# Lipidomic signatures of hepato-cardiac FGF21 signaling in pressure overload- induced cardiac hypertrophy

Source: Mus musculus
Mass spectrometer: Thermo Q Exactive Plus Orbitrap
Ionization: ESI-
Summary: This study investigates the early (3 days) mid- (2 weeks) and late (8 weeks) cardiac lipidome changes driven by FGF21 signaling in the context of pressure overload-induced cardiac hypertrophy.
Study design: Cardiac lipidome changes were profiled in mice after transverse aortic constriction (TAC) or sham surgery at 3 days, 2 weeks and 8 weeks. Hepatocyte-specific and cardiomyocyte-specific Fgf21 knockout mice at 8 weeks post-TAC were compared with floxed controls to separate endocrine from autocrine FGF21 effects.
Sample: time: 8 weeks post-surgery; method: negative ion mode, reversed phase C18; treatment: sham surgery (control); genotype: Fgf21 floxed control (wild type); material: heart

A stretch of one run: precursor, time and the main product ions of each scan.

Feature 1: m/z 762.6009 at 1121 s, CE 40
ms2 <- data.frame(x = c(61.9868, 750.6556),
  RelativeIntensity = c(100, 1))

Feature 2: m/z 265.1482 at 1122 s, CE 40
ms2 <- data.frame(x = c(68.9942, 79.9558, 96.9586, 176.9957, 178.9909, 204.9909, 216.9894, 224.9971, 244.9837, 265.1480),
  RelativeIntensity = c(1, 3, 100, 2, 1, 2, 4, 1, 2, 77))

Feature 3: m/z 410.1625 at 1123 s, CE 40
ms2 <- data.frame(x = c(61.9868, 67.0255, 162.1226, 183.0114, 197.0275, 325.1847, 350.0094, 410.1627),
  RelativeIntensity = c(13, 2, 2, 26, 6, 100, 2, 8))

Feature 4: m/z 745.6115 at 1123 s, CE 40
ms2 <- data.frame(x = c(52.9751, 52.9782, 61.9867, 349.0799, 406.1134, 645.1942, 699.6074),
  RelativeIntensity = c(22, 22, 100, 22, 29, 24, 54))

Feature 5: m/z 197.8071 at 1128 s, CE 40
ms2 <- data.frame(x = c(61.9869, 160.8413, 162.8383, 197.8074),
  RelativeIntensity = c(9, 34, 100, 50))

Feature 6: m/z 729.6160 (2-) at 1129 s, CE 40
ms2 <- data.frame(x = c(110.7958, 177.1819, 437.0022, 637.5707, 683.6088, 692.5682, 835.4434),
  RelativeIntensity = c(22, 30, 34, 27, 100, 35, 30))

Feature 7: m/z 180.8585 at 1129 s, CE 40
ms2 <- data.frame(x = c(68.9940, 79.9558, 92.9927, 132.9895, 136.9824, 140.9950, 161.0012, 163.8874, 164.8943, 180.8584),
  RelativeIntensity = c(2, 7, 1, 2, 1, 1, 1, 4, 2, 100))

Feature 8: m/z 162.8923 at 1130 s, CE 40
ms2 <- data.frame(x = c(61.9869, 68.9943, 79.9559, 91.0176, 92.9942, 116.9197, 118.9915, 142.9917, 145.8898, 162.8926),
  RelativeIntensity = c(5, 3, 4, 2, 23, 6, 3, 13, 7, 100))

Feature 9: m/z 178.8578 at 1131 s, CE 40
ms2 <- data.frame(x = c(73.0070, 92.9944, 111.0034, 116.9193, 130.9915, 138.9981, 159.0055, 161.8848, 162.8924, 178.8577),
  RelativeIntensity = c(1, 5, 1, 1, 3, 1, 1, 13, 6, 100))

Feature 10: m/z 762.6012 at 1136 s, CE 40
ms2 <- data.frame(x = c(61.9868, 259.1775, 278.3015, 433.5045),
  RelativeIntensity = c(100, 1, 1, 1))

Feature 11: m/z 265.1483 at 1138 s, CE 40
ms2 <- data.frame(x = c(74.0232, 96.9586, 176.9962, 178.9910, 190.0860, 204.9909, 216.9891, 224.9974, 244.9845, 265.1481),
  RelativeIntensity = c(9, 100, 2, 2, 4, 3, 5, 3, 5, 72))

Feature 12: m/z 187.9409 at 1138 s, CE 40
ms2 <- data.frame(x = c(58.0283, 83.0487, 99.9244, 115.9194, 116.0702, 116.9273, 143.8979, 144.8964, 159.8929, 160.8916),
  RelativeIntensity = c(12, 4, 83, 37, 3, 20, 97, 7, 100, 6))

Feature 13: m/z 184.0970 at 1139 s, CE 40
ms2 <- data.frame(x = c(57.0331, 83.0487, 86.0232, 97.0643, 122.0962, 123.0806, 140.8988, 156.8939, 167.0704, 184.0969),
  RelativeIntensity = c(8, 31, 100, 19, 20, 17, 62, 61, 40, 55))

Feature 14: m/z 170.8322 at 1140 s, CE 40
ms2 <- data.frame(x = c(82.9922, 92.9943, 102.9988, 104.9944, 106.9938, 120.9892, 130.9939, 142.9915, 151.0002, 170.8323),
  RelativeIntensity = c(14, 42, 10, 51, 8, 17, 10, 23, 17, 100))

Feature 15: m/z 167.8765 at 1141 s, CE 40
ms2 <- data.frame(x = c(70.0133, 83.0488, 96.0441, 96.9591, 119.0536, 124.0256, 124.0387, 124.0756, 132.8670, 167.8767),
  RelativeIntensity = c(7, 6, 4, 4, 3, 4, 4, 14, 4, 100))

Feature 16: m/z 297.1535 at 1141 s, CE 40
ms2 <- data.frame(x = c(61.9867, 79.9554, 183.0114, 184.0190, 197.0273, 216.0099, 228.9897, 256.9838, 276.9893, 297.1529),
  RelativeIntensity = c(1, 2, 49, 3, 5, 2, 2, 1, 1, 100))

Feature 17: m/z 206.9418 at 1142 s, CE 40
ms2 <- data.frame(x = c(92.9943, 116.9945, 118.9918, 143.0490, 150.0549, 162.9821, 164.8946, 166.9917, 186.9983, 206.9423),
  RelativeIntensity = c(6, 7, 10, 6, 4, 10, 100, 6, 7, 13))

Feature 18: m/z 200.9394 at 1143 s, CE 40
ms2 <- data.frame(x = c(99.9244, 101.0706, 130.0500, 132.9894, 142.8967, 158.8921, 159.8930, 160.9849, 180.9909, 200.9395),
  RelativeIntensity = c(10, 6, 5, 3, 4, 100, 3, 2, 4, 12))

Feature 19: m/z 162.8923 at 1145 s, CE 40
ms2 <- data.frame(x = c(68.9939, 91.0175, 92.9943, 94.9928, 118.9913, 121.0393, 142.9916, 145.8894, 162.8925),
  RelativeIntensity = c(1, 1, 7, 1, 2, 1, 4, 6, 100))

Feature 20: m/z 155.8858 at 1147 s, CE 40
ms2 <- data.frame(x = c(57.9741, 58.0281, 70.0817, 84.0440, 85.0278, 97.0279, 99.9244, 115.8692, 139.8911, 155.8860),
  RelativeIntensity = c(1, 2, 1, 2, 1, 1, 1, 1, 10, 100))

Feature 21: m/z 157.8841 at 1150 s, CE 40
ms2 <- data.frame(x = c(58.0283, 98.0599, 99.9245, 112.0756, 114.0912, 115.9193, 116.0704, 140.0708, 141.8892, 157.8842),
  RelativeIntensity = c(26, 5, 2, 2, 7, 4, 28, 7, 10, 100))

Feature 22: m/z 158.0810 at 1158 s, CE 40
ms2 <- data.frame(x = c(58.0283, 98.0595, 99.9242, 114.0910, 115.9194, 116.0704, 116.9274, 140.0702, 141.8892, 158.0814),
  RelativeIntensity = c(16, 4, 4, 5, 100, 20, 6, 4, 7, 9))

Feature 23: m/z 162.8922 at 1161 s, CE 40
ms2 <- data.frame(x = c(92.9942, 118.9913, 119.0489, 142.9915, 145.8895, 162.8925),
  RelativeIntensity = c(3, 1, 1, 1, 7, 100))

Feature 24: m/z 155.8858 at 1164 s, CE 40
ms2 <- data.frame(x = c(58.0282, 58.0560, 84.0439, 113.9250, 139.8909, 153.8489, 155.8860),
  RelativeIntensity = c(2, 1, 2, 1, 9, 1, 100))

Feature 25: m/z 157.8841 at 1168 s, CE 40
ms2 <- data.frame(x = c(58.0283, 98.0598, 99.9244, 112.0751, 114.0910, 115.9198, 116.0704, 140.0706, 141.8890, 157.8842),
  RelativeIntensity = c(25, 4, 2, 2, 8, 3, 29, 6, 10, 100))

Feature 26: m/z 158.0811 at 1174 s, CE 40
ms2 <- data.frame(x = c(58.0283, 99.9244, 114.0912, 115.9194, 116.0704, 116.9271, 140.0708, 141.8891, 142.8898, 158.0816),
  RelativeIntensity = c(23, 5, 8, 100, 28, 4, 7, 10, 4, 12))

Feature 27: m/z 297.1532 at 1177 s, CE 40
ms2 <- data.frame(x = c(79.9556, 183.0114, 184.0186, 188.9957, 197.0258, 199.8510, 216.0095, 228.9899, 276.9857, 297.1527),
  RelativeIntensity = c(3, 50, 4, 2, 5, 2, 3, 2, 2, 100))

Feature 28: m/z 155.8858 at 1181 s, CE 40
ms2 <- data.frame(x = c(58.0282, 84.0440, 85.0278, 88.9714, 97.0279, 139.8910, 155.8860),
  RelativeIntensity = c(1, 1, 1, 1, 1, 11, 100))

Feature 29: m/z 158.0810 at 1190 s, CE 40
ms2 <- data.frame(x = c(58.0283, 98.0596, 99.9243, 114.0913, 115.9194, 116.0704, 116.9270, 140.0703, 141.8890, 158.0813),
  RelativeIntensity = c(24, 4, 4, 8, 100, 30, 4, 7, 10, 15))

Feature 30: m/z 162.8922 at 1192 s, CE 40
ms2 <- data.frame(x = c(92.9944, 116.9193, 118.9914, 119.0492, 142.9918, 145.8895, 162.8926),
  RelativeIntensity = c(3, 2, 1, 1, 2, 7, 100))

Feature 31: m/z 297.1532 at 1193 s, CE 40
ms2 <- data.frame(x = c(79.9555, 170.0032, 183.0113, 184.0190, 197.0272, 216.0079, 228.9894, 230.0251, 256.9836, 297.1528),
  RelativeIntensity = c(2, 2, 45, 2, 5, 3, 2, 2, 2, 100))

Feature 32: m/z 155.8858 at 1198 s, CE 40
ms2 <- data.frame(x = c(58.0282, 84.0440, 85.0281, 123.0313, 139.8910, 155.8860),
  RelativeIntensity = c(1, 2, 1, 1, 10, 100))
